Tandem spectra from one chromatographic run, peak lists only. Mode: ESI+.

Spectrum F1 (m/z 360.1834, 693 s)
#m/z,abundance
84.9559,0.060
105.0355,0.237
163.0752,1.000
164.0797,0.124
267.8856,0.097
276.8831,0.047
295.8730,0.044
296.8665,0.046
303.8588,0.053
314.8762,0.046
325.8602,0.058
327.2117,0.047
341.3655,0.042
355.8975,0.056

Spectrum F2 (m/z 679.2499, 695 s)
#m/z,abundance
189.1676,0.061
277.0977,0.059
337.0477,0.070
337.1013,0.531
338.1040,0.070
365.1374,1.000
366.1303,0.131
442.3823,0.067
476.7645,0.064
519.7446,0.061
526.9077,0.061
543.3801,0.075
568.7081,0.061
581.2420,0.087

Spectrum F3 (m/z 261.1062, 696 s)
#m/z,abundance
107.0843,0.067
158.0323,0.058
164.9256,0.042
224.9603,0.085
226.8940,0.042
231.9338,0.056
236.9169,0.049
239.9724,0.042
243.0359,0.042
245.9268,0.045
256.9367,0.051
259.1466,0.040
261.1096,1.000

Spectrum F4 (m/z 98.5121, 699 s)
#m/z,abundance
87.0039,1.000
88.0035,0.114
88.9289,0.072
95.9917,0.122
96.0090,0.867

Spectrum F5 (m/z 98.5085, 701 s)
#m/z,abundance
77.9985,0.085
80.9733,0.047
85.9499,0.054
87.0038,1.000
88.9565,0.072
96.0095,0.780

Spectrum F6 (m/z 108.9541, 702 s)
#m/z,abundance
77.9991,0.143
86.0093,0.241
87.0031,1.000
87.0703,0.158
96.0110,0.895
99.9478,0.158

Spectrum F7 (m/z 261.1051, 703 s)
#m/z,abundance
105.0334,0.605
109.0981,0.553
151.1160,0.579
194.0078,0.579
225.1155,0.605
228.9243,0.789
232.8895,0.658
237.9285,1.000
239.9021,0.605
243.0316,0.605
243.2232,0.605
245.1398,0.816
247.9076,0.737
254.8552,0.711

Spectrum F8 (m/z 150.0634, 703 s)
#m/z,abundance
104.0071,0.081
105.0332,1.000
122.0177,0.057
122.0753,0.084
133.0062,0.084
150.0620,0.476

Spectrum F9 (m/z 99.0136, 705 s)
#m/z,abundance
80.9767,0.113
87.0038,1.000
96.0095,0.867
96.1336,0.047

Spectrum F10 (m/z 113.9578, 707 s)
#m/z,abundance
90.9467,1.000
92.9523,0.092
100.0279,0.116
100.9411,0.180
108.9589,0.330

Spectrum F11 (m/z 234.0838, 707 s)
#m/z,abundance
99.0418,0.185
105.0312,0.123
105.0450,0.118
160.9022,0.159
170.9116,0.220
174.9041,0.169
188.9044,0.174
191.9253,0.144
204.9162,0.133
210.9350,0.349
211.9404,1.000
212.9409,0.149
219.9391,0.179
234.0800,0.574

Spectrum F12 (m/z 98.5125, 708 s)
#m/z,abundance
84.9280,0.100
86.8819,0.154
87.0048,1.000
96.0076,0.629

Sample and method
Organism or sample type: Homo sapiens
Instrument: maXis
Run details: material: feces
Project: Danone fermentation study
